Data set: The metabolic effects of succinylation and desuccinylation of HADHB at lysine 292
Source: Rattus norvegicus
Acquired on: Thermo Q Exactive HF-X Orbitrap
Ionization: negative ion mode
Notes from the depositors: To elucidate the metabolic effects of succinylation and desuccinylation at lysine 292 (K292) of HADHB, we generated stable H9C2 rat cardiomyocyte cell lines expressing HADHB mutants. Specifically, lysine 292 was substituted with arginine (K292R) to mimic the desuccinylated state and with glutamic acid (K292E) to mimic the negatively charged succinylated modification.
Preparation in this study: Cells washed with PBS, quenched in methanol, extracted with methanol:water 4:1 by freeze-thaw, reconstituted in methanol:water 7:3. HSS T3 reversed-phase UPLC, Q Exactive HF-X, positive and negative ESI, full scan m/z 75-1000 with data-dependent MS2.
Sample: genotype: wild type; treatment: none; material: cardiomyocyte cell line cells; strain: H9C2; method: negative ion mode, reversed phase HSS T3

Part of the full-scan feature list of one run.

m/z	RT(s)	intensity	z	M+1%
761.645	430	1.7e6	-	-
426.324	430	1.2e6	-	-
378.308	430	8.4e5	-	-
342.264	430	8.2e5	-	-
275.201	430	6.2e5	-	-
299.202	431	4.6e6	-	-
213.089	431	1.4e6	-	-
237.186	431	6.0e5	-	-
145.050	432	5.7e6	-	-
465.305	432	3.6e6	1	34
157.051	432	2.1e6	-	-
281.122	432	8.2e5	-	-
241.038	432	5.5e5	-	-
297.242	433	5.6e6	-	-
450.300	433	2.8e6	1	27
396.920	433	9.3e5	-	-
481.313	433	7.5e5	-	-
645.132	433	7.0e5	-	-
519.249	433	6.5e6	1	33
599.497	433	8.0e5	-	-
543.296	434	6.3e6	1	42
699.478	434	2.2e6	-	-
361.261	434	8.2e5	-	-
298.282	434	5.3e5	-	-
213.186	435	6.9e6	1	24
617.099	435	5.9e5	-	-
572.482	436	4.9e6	1	37
421.226	436	1.6e6	1	21
596.523	436	1.5e6	1	40
597.525	436	9.1e5	-	-
450.059	436	7.7e5	-	-
485.037	436	5.8e5	-	-
271.228	436	4.9e6	1	17
525.052	436	2.6e6	1	50
381.196	436	2.5e6	-	-
271.209	436	2.2e6	1	21
417.171	436	1.9e6	-	-
489.276	436	1.1e6	-	-
267.196	436	9.8e5	-	-
536.504	436	9.7e5	1	43
422.961	436	8.1e5	-	-
461.289	436	7.3e5	-	-
227.004	436	5.6e5	-	-
375.033	437	1.9e6	-	-
615.097	437	1.6e6	1	54
397.225	437	1.6e6	-	-
356.282	437	1.4e6	-	-
363.185	437	1.1e6	-	-
420.965	437	1.0e6	-	-
398.918	437	8.9e5	-	-
432.878	437	6.9e5	-	-
75.306	437	6.8e5	-	-
401.019	437	5.5e5	-	-
418.968	437	5.3e5	-	-
255.197	438	1.5e6	-	-
75.303	438	8.1e5	-	-
333.209	438	7.9e5	-	-
323.295	438	7.3e5	-	-
302.016	438	6.1e5	-	-
313.237	439	1.2e6	-	-
371.238	439	1.1e6	-	-
344.226	439	6.7e5	-	-
432.982	439	5.3e5	-	-
225.007	439	6.7e6	-	-
369.141	439	2.0e6	1	33
277.182	439	1.4e6	-	-
147.084	439	1.3e6	-	-
507.083	439	1.1e6	1	41
483.040	439	1.1e6	-	-
226.007	439	9.9e5	-	-
183.066	439	6.7e5	-	-
412.932	439	6.4e5	-	-
410.936	439	5.8e5	-	-
119.034	440	7.2e6	-	-
251.201	440	6.1e6	1	17
130.040	440	5.4e6	-	-
311.294	440	5.1e6	1	21
84.008	440	4.8e6	-	-
413.247	440	4.8e6	1	29
157.051	440	4.5e6	-	-
133.051	440	3.7e6	-	-
172.062	440	3.3e6	-	-
92.024	440	2.9e6	-	-
186.077	440	2.6e6	-	-
90.009	440	2.6e6	-	-
120.056	440	2.4e6	-	-
118.040	440	2.3e6	-	-
147.067	440	2.3e6	-	-
171.067	440	2.2e6	-	-
312.254	440	2.2e6	-	-
132.055	440	2.1e6	-	-
213.089	440	2.1e6	-	-
116.024	440	2.0e6	-	-
134.035	440	1.9e6	-	-
387.276	440	1.7e6	1	19
163.062	440	1.7e6	-	-
121.051	440	1.6e6	-	-
91.029	440	1.5e6	-	-
205.073	440	1.4e6	-	-
88.039	440	1.3e6	-	-
122.035	440	1.3e6	-	-
114.055	440	1.2e6	-	-
184.062	440	1.2e6	-	-
124.051	440	1.1e6	-	-
339.289	440	1.1e6	-	-
158.046	440	1.1e6	-	-
776.553	440	1.1e6	-	-
112.051	440	1.0e6	-	-
108.019	440	1.0e6	-	-
135.030	440	8.6e5	-	-
118.050	440	8.3e5	-	-
148.051	440	8.2e5	-	-
143.035	440	8.0e5	-	-
161.045	440	7.4e5	-	-
169.051	440	7.2e5	-	-
282.189	440	6.3e5	-	-
94.004	440	6.2e5	-	-
434.978	440	6.2e5	-	-
173.082	440	6.0e5	-	-
409.311	441	1.3e6	-	-
670.175	441	8.5e5	1	69
161.082	441	6.1e5	-	-
335.190	442	3.2e6	1	21
556.377	442	1.3e6	-	-
669.172	442	1.2e6	-	-
166.040	442	1.1e6	-	-
790.549	442	6.5e5	-	-
297.226	442	6.1e5	-	-
387.231	442	5.2e5	-	-
497.089	442	2.2e6	1	42
149.009	442	2.1e6	-	-
225.061	442	1.6e6	-	-
353.172	442	1.3e6	-	-
766.544	442	7.2e5	-	-
393.335	442	6.9e5	-	-
415.033	443	6.4e5	-	-
413.292	443	6.3e5	-	-
300.026	444	1.4e6	-	-
371.064	444	1.1e6	-	-
467.213	444	9.8e5	-	-
424.953	444	6.3e5	-	-
509.288	445	7.2e6	1	28
337.206	445	2.9e6	1	25
340.203	445	2.4e6	-	-
289.235	445	1.5e6	-	-
361.205	445	1.3e6	-	-
335.170	445	1.3e6	-	-
365.205	445	1.3e6	-	-
81.807	445	1.2e6	-	-
338.271	445	1.0e6	-	-
283.242	445	8.0e5	-	-
527.047	445	7.8e5	-	-
439.259	445	7.0e5	-	-
81.810	445	6.5e5	-	-
388.252	445	3.3e6	1	31
459.433	445	1.5e6	-	-
585.016	445	1.4e6	1	44
457.421	445	1.4e6	-	-
481.313	445	1.2e6	-	-
653.301	445	1.2e6	1	36
326.270	445	9.8e5	-	-
287.223	445	8.0e5	-	-
378.213	445	7.5e5	-	-
675.072	445	6.3e5	-	-
602.051	445	5.6e5	-	-
426.948	445	5.5e5	-	-
351.165	446	3.2e6	1	21
281.211	446	1.6e6	-	-
633.207	446	1.1e6	-	-
349.205	446	1.0e6	-	-
599.247	446	8.5e5	-	-
341.195	446	6.3e5	-	-
265.216	446	5.4e5	-	-
465.007	447	2.6e6	-	-
461.013	447	1.5e6	-	-
467.005	447	1.3e6	-	-
93.008	447	1.3e6	-	-
163.062	447	1.2e6	-	-
282.810	447	7.5e5	-	-
597.243	447	5.9e5	-	-
439.971	447	5.9e5	-	-
145.050	448	7.1e6	1	10
119.034	448	6.6e6	-	-
131.035	448	6.0e6	-	-
128.034	448	5.1e6	-	-
84.008	448	4.6e6	-	-
463.011	448	3.0e6	-	-
92.024	448	2.5e6	-	-
157.051	448	2.4e6	-	-
90.009	448	2.1e6	-	-
118.040	448	1.8e6	-	-
171.067	448	1.8e6	-	-
159.066	448	1.7e6	-	-
109.040	448	1.5e6	-	-
135.030	448	1.4e6	-	-
114.055	448	1.4e6	-	-
101.023	448	1.4e6	-	-
309.243	448	1.2e6	-	-
280.814	448	9.3e5	-	-
381.232	448	9.3e5	-	-
104.024	448	6.8e5	-	-
467.982	448	5.9e5	-	-
448.995	448	5.8e5	-	-
188.093	448	5.6e5	-	-
269.211	448	3.8e6	1	16
409.173	448	1.0e6	-	-
200.093	448	7.3e5	-	-
337.198	449	1.6e6	-	-
385.252	449	1.4e6	-	-
505.170	449	1.0e6	-	-
377.181	449	1.0e6	-	-
327.252	449	1.0e6	-	-
487.158	449	9.6e5	-	-
474.926	449	8.0e5	-	-
76.058	449	8.0e5	-	-
465.983	449	7.0e5	-	-
376.252	449	5.4e5	-	-
358.242	450	4.1e6	1	19
297.047	450	4.0e6	1	28
313.078	450	3.1e6	-	-
75.807	450	2.7e6	-	-
75.810	450	1.9e6	-	-
647.108	450	1.7e6	1	39
91.021	450	1.6e6	-	-
321.207	450	1.3e6	-	-
296.205	450	1.3e6	-	-
381.197	450	1.1e6	-	-
314.078	450	1.0e6	-	-
707.227	450	9.7e5	-	-
709.231	450	8.2e5	-	-
673.269	450	8.2e5	-	-
349.238	450	7.2e5	-	-
705.233	450	7.0e5	-	-
650.104	450	6.7e5	-	-
315.076	450	6.6e5	-	-
342.209	450	6.3e5	-	-
347.225	451	2.8e6	1	20
409.000	451	1.8e6	1	18
431.097	451	7.2e5	-	-
601.045	451	6.8e5	-	-
623.250	451	6.8e5	-	-
797.538	451	5.8e5	-	-
389.217	451	5.5e5	-	-
405.008	452	5.0e6	1	19
633.509	452	2.2e6	-	-
321.211	452	1.0e6	-	-
438.968	452	4.1e6	-	-
440.964	452	3.5e6	-	-
403.009	452	2.5e6	-	-
442.959	452	1.8e6	-	-
436.971	452	1.7e6	-	-
420.242	452	6.2e5	-	-
82.311	452	5.2e5	-	-
432.024	452	5.2e5	-	-
407.248	453	6.3e6	1	35
429.049	453	4.3e6	1	17
427.052	453	2.9e6	1	17
353.200	453	2.1e6	1	20
311.294	453	1.2e6	-	-
433.046	453	8.9e5	-	-
393.214	453	8.5e5	-	-
472.928	453	7.8e5	-	-
372.256	453	7.3e5	-	-
443.224	453	6.4e5	-	-
444.958	453	6.0e5	-	-
130.040	454	4.2e6	-	-
157.051	454	3.3e6	-	-
172.062	454	3.0e6	-	-
118.040	454	2.7e6	-	-
90.009	454	2.3e6	-	-
109.040	454	1.4e6	-	-
118.050	454	7.8e5	-	-
144.056	454	7.4e5	-	-
105.045	454	6.3e5	-	-
384.258	455	9.6e5	-	-
325.238	455	7.2e5	-	-
441.966	455	6.4e5	-	-
250.144	455	5.9e5	-	-
446.376	455	5.6e5	-	-
119.034	455	7.0e6	-	-
84.008	455	3.9e6	-	-
363.222	455	3.3e6	1	24
439.305	455	1.8e6	-	-
415.261	455	1.4e6	-	-
108.019	455	1.1e6	-	-
93.008	455	1.0e6	-	-
339.252	455	6.8e5	-	-
361.242	456	2.1e6	-	-
415.306	456	1.6e6	-	-
406.275	456	8.5e5	-	-
285.243	457	1.8e6	-	-
609.510	457	1.8e6	1	40
294.182	457	1.1e6	-	-
716.525	457	5.6e5	-	-
480.311	458	4.8e6	-	-
571.493	458	4.4e6	1	39
295.228	458	3.9e6	1	20
559.491	458	1.9e6	-	-
724.519	458	1.4e6	-	-
766.533	458	1.4e6	-	-
462.297	458	1.1e6	-	-
557.479	458	1.1e6	-	-
790.536	458	9.9e5	-	-
726.544	458	9.8e5	-	-
397.225	458	6.7e5	-	-
450.298	458	5.5e5	-	-
776.562	458	1.3e6	-	-
537.486	458	8.0e5	-	-
335.226	458	7.9e5	-	-
752.556	458	7.1e5	-	-
744.552	458	6.2e5	-	-
760.519	458	6.1e5	-	-
323.258	459	2.9e6	1	24
355.263	459	2.0e6	-	-
279.268	459	1.5e6	-	-
344.243	459	9.5e5	-	-
634.508	459	6.4e5	-	-
283.226	460	2.2e6	1	16
130.040	460	2.0e6	-	-
157.051	460	2.0e6	-	-
379.198	460	1.8e6	1	22
118.040	460	1.7e6	-	-
172.062	460	1.7e6	-	-
171.067	460	1.3e6	-	-
311.258	460	6.8e5	-	-
354.301	460	6.2e5	-	-
419.021	460	5.9e5	-	-
299.025	461	5.7e6	1	27
356.226	461	1.4e6	1	27
221.102	461	1.2e6	-	-
521.083	461	1.0e6	-	-
411.152	461	6.7e5	-	-
659.520	461	6.1e5	-	-
399.268	461	2.9e6	1	30
299.258	461	2.2e6	1	21
523.075	461	7.2e5	-	-
307.254	462	1.5e6	-	-
597.510	462	1.0e6	-	-
635.523	462	8.3e5	-	-
310.221	463	3.4e6	1	20
384.312	463	2.3e6	1	19
375.184	463	1.1e6	-	-
623.526	463	1.1e6	-	-
325.273	463	8.3e5	-	-
375.258	463	8.2e5	-	-
313.219	463	6.0e5	-	-
372.256	464	7.1e5	-	-
89.023	464	7.0e6	-	-
339.326	464	1.9e6	1	24
402.300	464	8.7e5	-	-
433.043	464	5.3e5	-	-
149.009	465	4.6e6	-	-
166.039	465	2.2e6	1	14
719.148	465	2.1e6	1	60
167.037	465	1.9e6	-	-
335.153	465	1.8e6	-	-
307.120	465	1.7e6	-	-
387.162	465	1.6e6	-	-
225.061	465	1.0e6	-	-
150.008	465	6.9e5	-	-
389.158	465	6.7e5	-	-
543.408	465	6.2e5	-	-
790.548	465	5.9e5	-	-
368.279	465	5.7e5	-	-
91.021	466	5.3e6	-	-
314.078	466	4.4e6	-	-
297.047	466	3.7e6	1	22
315.074	466	2.7e6	1	24
93.000	466	2.0e6	-	-
571.112	466	2.0e6	1	54
337.202	466	1.1e6	-	-
157.051	467	5.8e6	1	10
133.051	467	5.0e6	-	-
172.062	467	4.8e6	-	-
90.009	467	4.5e6	-	-
118.040	467	4.2e6	-	-
120.056	467	4.2e6	-	-
92.024	467	4.1e6	-	-
147.067	467	3.3e6	-	-
186.077	467	3.2e6	-	-
171.067	467	3.1e6	1	11
132.055	467	2.9e6	-	-
116.024	467	2.8e6	-	-
121.051	467	2.6e6	-	-
213.089	467	2.3e6	-	-
159.067	467	2.3e6	-	-
134.035	467	2.2e6	-	-
91.029	467	2.2e6	-	-
124.051	467	2.1e6	-	-
109.040	467	2.1e6	-	-
283.265	467	2.0e6	1	21
158.046	467	2.0e6	-	-
198.078	467	2.0e6	-	-
205.073	467	1.9e6	-	-
184.062	467	1.8e6	-	-
107.024	467	1.7e6	-	-
225.089	467	1.6e6	-	-
163.062	467	1.4e6	-	-
104.024	467	1.4e6	-	-
122.035	467	1.3e6	-	-
